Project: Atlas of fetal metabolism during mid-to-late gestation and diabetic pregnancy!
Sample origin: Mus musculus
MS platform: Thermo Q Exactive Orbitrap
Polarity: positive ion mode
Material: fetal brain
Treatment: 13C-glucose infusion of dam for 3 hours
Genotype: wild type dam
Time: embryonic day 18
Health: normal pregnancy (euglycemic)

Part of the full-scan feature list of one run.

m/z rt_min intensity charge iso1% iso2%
219.0464 6.82 2.1e5 - - -
302.1330 6.82 2.1e5 - - -
212.0857 6.82 1.5e5 - - -
358.1952 6.82 1.5e5 - - -
181.0324 6.82 1.3e5 - - -
212.1040 6.82 1.3e5 - - -
174.0754 6.82 1.3e5 - - -
212.0804 6.82 8.1e4 - - -
302.1431 6.82 7.5e4 - - -
474.1587 6.82 5.8e4 - - -
173.0914 6.82 5.4e4 - - -
250.0843 6.82 5.3e4 - - -
239.1225 6.82 5.2e4 - - -
231.0963 6.82 4.8e4 - - -
176.0908 6.82 4.6e4 - - -
487.2773 6.82 4.6e4 - - -
324.1150 6.82 4.6e4 - - -
212.0531 6.82 4.1e4 - - -
230.0262 6.82 3.9e4 - - -
311.1068 6.82 3.4e4 - - -
226.0787 6.82 3.3e4 - - -
502.2733 6.82 3.3e4 - - -
102.0434 6.82 3.1e4 - - -
102.0656 6.82 3.1e4 - - -
186.1229 6.82 2.6e4 - - -
177.0684 6.82 2.5e4 - - -
208.0630 6.82 2.4e4 - - -
373.2059 6.82 2.4e4 - - -
212.3411 6.82 2.1e4 - - -
240.0889 6.82 1.9e4 - - -
212.1272 6.87 1.9e5 1 7 -
121.0623 6.87 1.7e5 - - -
279.0462 6.87 1.6e5 - - -
120.0833 6.87 1.5e5 - - -
290.1331 6.87 1.2e5 - - -
401.2123 6.87 8.5e4 - - -
120.0752 6.87 8.1e4 - - -
148.0597 6.87 7.2e4 - - -
308.0894 6.87 6.7e4 - - -
161.0913 6.87 6.0e4 - - -
212.1356 6.87 5.6e4 - - -
84.0447 6.87 5.5e4 - - -
268.0832 6.87 4.0e4 - - -
441.1525 6.87 4.0e4 - - -
249.0359 6.87 2.7e4 - - -
151.0959 6.87 2.2e4 - - -
120.0303 6.92 1.8e5 - - -
773.0733 6.92 1.7e5 - - -
266.1218 6.92 1.2e5 - - -
120.0526 6.92 9.9e4 - - -
120.0567 6.92 7.5e4 - - -
203.1016 6.92 5.3e4 - - -
240.1066 6.92 4.3e4 - - -
245.1119 6.92 4.0e4 - - -
272.1420 6.92 3.9e4 - - -
256.2622 6.92 3.9e4 - - -
330.1375 6.92 2.7e4 - - -
164.0910 6.92 2.7e4 - - -
179.0630 6.92 2.6e4 - - -
210.0963 6.92 2.6e4 - - -
218.1489 6.92 2.5e4 - - -
168.1223 6.92 1.8e4 - - -
219.1329 6.97 2.1e5 - - -
745.1351 6.97 1.8e5 - - -
223.0802 6.97 1.7e5 - - -
152.0467 6.97 1.2e5 - - -
328.1123 6.97 1.0e5 - - -
233.1120 6.97 8.8e4 - - -
309.1275 6.97 8.7e4 - - -
144.9815 6.97 6.3e4 - - -
284.0783 6.97 4.8e4 - - -
209.0760 6.97 3.6e4 - - -
110.0712 6.97 1.8e4 - - -
258.0546 7.03 2.0e5 - - -
343.1515 7.03 1.9e5 - - -
469.1955 7.03 1.5e5 - - -
280.0904 7.03 1.3e5 - - -
385.1518 7.03 9.3e4 - - -
250.1489 7.03 6.0e4 - - -
126.0409 7.08 1.5e5 - - -
86.0954 7.08 1.1e5 - - -
257.7791 7.08 1.1e5 - - -
768.1176 7.08 9.7e4 - - -
86.0603 7.08 9.5e4 - - -
126.0278 7.12 1.7e5 - - -
515.2103 7.12 1.5e5 - - -
633.1503 7.17 2.0e5 - - -
508.1368 7.17 1.9e5 - - -
751.0908 7.17 1.8e5 - - -
395.0714 7.17 1.6e5 - - -
523.0455 7.17 1.3e5 - - -
643.1032 7.22 1.9e5 - - -
258.1392 7.22 1.5e5 - - -
398.0310 7.22 1.5e5 - - -
90.0456 7.22 1.4e5 - - -
115.0498 7.22 1.2e5 - - -
301.1256 7.27 1.7e5 - - -
344.1661 7.27 1.2e5 - - -
263.1920 7.32 1.9e5 - - -
479.1375 7.37 1.2e5 - - -
325.1525 7.37 1.1e5 - - -
235.0408 7.42 2.0e5 - - -
230.1389 7.42 1.1e5 - - -
914.1396 7.47 1.0e5 - - -
73.7898 7.47 9.0e4 - - -
101.0709 7.52 1.8e5 - - -
129.0654 7.57 1.6e5 - - -
169.0574 7.63 1.5e5 - - -
349.1158 7.63 1.3e5 - - -
768.1171 7.63 1.1e5 - - -
104.0419 7.72 2.0e5 - - -
227.1126 7.72 1.4e5 - - -
309.1275 7.72 1.0e5 - - -
308.1465 7.72 9.6e4 - - -
266.1220 7.72 8.1e4 - - -
161.1276 7.72 6.8e4 - - -
76.0211 7.72 5.0e4 - - -
104.0629 7.77 2.0e5 - - -
513.1366 7.77 1.6e5 - - -
104.0559 7.77 1.4e5 - - -
361.1809 7.77 8.4e4 - - -
104.0657 7.82 1.9e5 - - -
207.1332 7.82 1.1e5 - - -
319.1248 7.82 1.1e5 - - -
431.1168 7.82 1.1e5 - - -
238.0439 7.82 1.1e5 - - -
175.0706 7.82 9.1e4 - - -
706.2090 7.82 8.6e4 - - -
297.1461 7.82 7.4e4 - - -
71.0716 7.82 4.7e4 - - -
148.0416 7.87 1.6e5 - - -
339.1406 7.87 1.6e5 - - -
128.0701 7.87 7.7e4 - - -
148.0119 7.87 6.5e4 - - -
150.0460 7.87 5.9e4 - - -
150.0608 7.87 4.9e4 - - -
287.1352 7.92 1.8e5 - - -
156.0411 7.92 1.8e5 - - -
86.0959 7.92 1.3e5 - - -
80.9731 7.92 7.7e4 - - -
91.7835 7.92 7.4e4 - - -
105.0614 7.92 7.3e4 - - -
103.9857 7.92 7.2e4 - - -
104.0802 7.92 6.1e4 - - -
85.0479 7.92 4.9e4 - - -
98.9819 7.92 4.8e4 - - -
104.0854 7.97 1.2e5 - - -
421.1089 7.97 1.2e5 - - -
353.1064 7.97 1.2e5 - - -
103.0583 7.97 7.8e4 - - -
148.1080 7.97 7.3e4 - - -
148.0850 7.97 4.9e4 - - -
149.0426 7.97 4.8e4 - - -
148.0392 8.02 1.5e5 - - -
367.0564 8.02 1.3e5 - - -
104.0840 8.02 1.0e5 - - -
104.0984 8.02 9.6e4 - - -
582.2079 8.07 1.8e5 - - -
336.1384 8.07 1.5e5 - - -
222.0281 8.07 1.5e5 - - -
176.0790 8.07 1.3e5 - - -
164.0910 8.07 6.9e4 - - -
279.1173 8.13 1.9e5 - - -
301.1255 8.13 1.8e5 - - -
116.0340 8.13 1.7e5 - - -
88.0395 8.13 1.7e5 - - -
428.1770 8.13 1.3e5 - - -
274.0670 8.13 1.2e5 - - -
144.0649 8.13 8.4e4 - - -
384.1127 8.13 7.9e4 - - -
177.0516 8.13 7.4e4 - - -
134.0268 8.13 6.4e4 - - -
485.1271 8.13 6.2e4 - - -
175.9918 8.13 5.6e4 - - -
359.1460 8.13 5.1e4 - - -
137.0543 8.18 1.8e5 - - -
246.0783 8.18 1.6e5 - - -
198.0837 8.18 1.6e5 - - -
351.1971 8.18 9.5e4 - - -
113.0708 8.18 8.8e4 - - -
179.1129 8.18 8.8e4 - - -
298.0951 8.18 7.0e4 - - -
102.1277 8.18 6.7e4 - - -
191.1633 8.18 5.7e4 - - -
511.0943 8.23 1.9e5 - - -
378.0683 8.23 1.9e5 1 24 -
302.0620 8.23 1.6e5 - - -
275.0512 8.23 1.1e5 - - -
329.1475 8.23 9.9e4 - - -
177.0994 8.23 9.7e4 - - -
387.1889 8.23 8.3e4 - - -
214.0100 8.23 5.7e4 - - -
250.0919 8.23 5.2e4 - - -
134.0280 8.23 4.9e4 - - -
238.0912 8.23 4.9e4 - - -
119.0579 8.23 4.6e4 - - -
187.0181 8.23 4.4e4 - - -
111.0552 8.23 4.0e4 - - -
164.0547 8.23 3.6e4 - - -
101.0346 8.23 3.2e4 - - -
